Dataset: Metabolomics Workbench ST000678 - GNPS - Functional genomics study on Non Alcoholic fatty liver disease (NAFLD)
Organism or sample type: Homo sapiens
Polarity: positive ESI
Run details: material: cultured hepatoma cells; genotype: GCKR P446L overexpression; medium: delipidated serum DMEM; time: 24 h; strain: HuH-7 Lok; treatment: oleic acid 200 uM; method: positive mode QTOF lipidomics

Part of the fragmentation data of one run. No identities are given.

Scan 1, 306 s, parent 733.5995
# mz	rel. int.
184.0729	2037
675.5461	10000
733.5959	1962

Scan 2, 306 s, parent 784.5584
# mz	rel. int.
184.0736	1218
599.4803	218
601.5151	246
625.5200	484
643.5300	599
643.5551	291
725.4607	210
726.5079	6616
766.5270	573
766.5585	320
784.5526	10000

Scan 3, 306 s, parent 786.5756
# mz	rel. int.
184.0737	2040
728.5221	10000
768.5549	627
786.5688	6694

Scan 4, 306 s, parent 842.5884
# mz	rel. int.
184.0724	2107
697.5090	177
712.4455	324
712.4731	134
782.5165	304
784.5297	211
784.5899	188
806.5604	261
808.5865	2081
824.5885	3904
842.5895	10000

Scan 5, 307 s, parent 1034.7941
# mz	rel. int.
514.4547	370
638.4518	2217
697.5276	10000
698.5250	983
1034.7825	9541

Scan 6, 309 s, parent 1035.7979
# mz	rel. int.
645.3179	1444
678.5124	10000
679.4822	1297
696.0192	750
697.4685	751
697.5264	8071
698.5328	1503
700.4588	1129
700.4894	4232
701.4988	5082
712.4658	759
714.5129	760
724.5192	1913
724.5306	765
725.4997	1914
741.4777	968
750.5099	779
1018.6633	1134

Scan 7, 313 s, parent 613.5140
# mz	rel. int.
59.0633	988
165.0848	175
241.2638	159
266.9933	167
281.0550	443
297.0807	499
301.1345	532
301.1630	325
335.1258	1980
335.1550	187
401.9908	205
488.0683	979
578.4360	164
578.4877	574
578.5137	328
595.4662	250
596.4448	250
613.5191	10000

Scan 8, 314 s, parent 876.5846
# mz	rel. int.
184.0747	246
339.2945	120
385.2777	139
577.5176	1626
599.5037	2690
603.5328	671
605.5413	95
605.5665	88
668.4166	115
730.5118	129
776.5820	105
794.5114	96
817.6020	117
818.5995	628
858.5897	260
858.6208	140
859.5398	476
876.5873	10000

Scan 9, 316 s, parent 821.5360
# mz	rel. int.
184.0732	337
339.2897	9229
385.2731	4771
649.5281	421
704.5178	609
723.5318	301
723.5601	321
785.5261	330
786.5175	352
803.5213	746
821.5408	10000

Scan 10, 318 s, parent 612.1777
# mz	rel. int.
207.0291	1288
223.0620	1211
223.0752	340
265.0174	557
266.9934	372
281.0536	10000
297.0796	4758
355.0712	6870
371.1005	351
373.0885	1849
595.1448	2319

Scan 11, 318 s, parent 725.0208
# mz	rel. int.
184.0705	3445
516.4761	517
540.4672	448
541.4820	2495
640.4825	1481
664.4647	1197
665.4489	712
665.4822	1779
667.4252	840
699.5224	921
699.5497	1191
699.5895	430
704.5259	10000
722.2057	393
725.0146	4551

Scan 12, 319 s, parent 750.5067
# mz	rel. int.
146.9818	92
184.0735	189
545.4576	219
567.4379	1295
691.4326	1324
692.5294	205
750.5095	10000

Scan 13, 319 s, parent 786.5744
# mz	rel. int.
184.0725	1561
645.5490	897
728.5259	10000
786.5714	6499

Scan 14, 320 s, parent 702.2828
# mz	rel. int.
184.0729	10000
185.0768	1342
516.4747	338
640.4710	936
643.4792	372
677.5565	1323
699.5444	2253

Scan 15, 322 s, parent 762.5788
# mz	rel. int.
184.0731	1443
704.5232	10000
762.5767	2559

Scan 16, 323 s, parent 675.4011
# mz	rel. int.
184.0722	10000

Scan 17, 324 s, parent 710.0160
# mz	rel. int.
184.0743	797
449.8021	221
450.2982	463
464.3045	392
476.3216	262
494.4874	395
521.4685	415
569.4540	249
655.4484	237
656.4269	386
656.4563	277
680.5016	232
692.5019	478
692.5279	244
693.5182	479
704.5207	569
705.5173	770
710.0187	10000

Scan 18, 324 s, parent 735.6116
# mz	rel. int.
184.0729	2078
339.2879	359
340.2949	320
549.4890	726
550.4891	5728
677.5572	10000

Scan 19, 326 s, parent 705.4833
# mz	rel. int.
124.9990	361
184.0721	10000
185.0753	2914
703.2700	632

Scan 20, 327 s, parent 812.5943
# mz	rel. int.
184.0717	1302
754.5398	10000

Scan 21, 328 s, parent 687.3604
# mz	rel. int.
184.0724	504
392.2865	404
545.4613	1299
546.4601	10000

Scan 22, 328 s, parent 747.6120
# mz	rel. int.
184.0722	2156
575.4984	567
689.5610	10000
747.6044	2661

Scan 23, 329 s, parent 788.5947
# mz	rel. int.
184.0729	1393
730.5403	10000
788.5916	2893

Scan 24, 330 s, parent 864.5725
# mz	rel. int.
184.0720	806
313.2783	457
363.2895	1777
365.3038	5508
385.2728	4141
387.2920	1638
587.5038	7407
675.5378	334
752.5286	303
805.5567	851
806.5638	10000
829.5359	1190
829.5670	365
847.5486	4482
864.5803	8804

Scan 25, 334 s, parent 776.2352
# mz	rel. int.
184.0732	1087
223.0621	397
266.9983	355
281.0497	925
297.0812	344
341.0204	1105
355.0723	2369
371.1014	2671
429.0901	1388
445.1207	1709
503.1080	988
519.1373	392
593.4543	446
717.4475	547
718.5386	2161
730.5393	2058
741.2009	1403
776.2332	10000

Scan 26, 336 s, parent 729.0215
# mz	rel. int.
124.9974	380
184.0727	10000
185.0771	870
544.4747	363
570.4572	619
667.4915	491
668.4551	461
704.5069	680
704.5343	1147
705.5107	963
705.5420	925
725.5372	520
726.4900	954
726.5141	1195
726.5530	1203
727.4725	512
727.4995	435
729.0262	2603

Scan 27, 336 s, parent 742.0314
# mz	rel. int.
146.9795	372
184.0720	8374
476.3125	627
547.4748	387
558.4602	533
569.4581	1506
570.4627	1400
682.4323	346
693.4469	1398
694.4565	1193
730.5381	9219
731.5431	10000
742.0298	4419

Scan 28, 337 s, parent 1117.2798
# mz	rel. int.
569.4537	388
693.4410	991
703.5571	310
726.5496	343
730.5420	625
740.5542	484
752.5214	10000
753.5303	1354
778.5189	383
1117.2900	8608

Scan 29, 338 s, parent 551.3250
# mz	rel. int.
327.0780	947
383.1423	2952
439.2055	6494
495.2644	4797
551.3282	10000

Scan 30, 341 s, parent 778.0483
# mz	rel. int.
184.0718	3187
185.0771	784
283.0482	718
357.0676	363
371.1093	1039
445.1163	360
573.4914	613
595.4619	2268
595.4942	937
718.5316	1087
719.4122	458
719.4550	2134
719.5146	2125
719.5491	10000
720.5375	2298
752.5413	468
757.5652	1056
758.5679	587
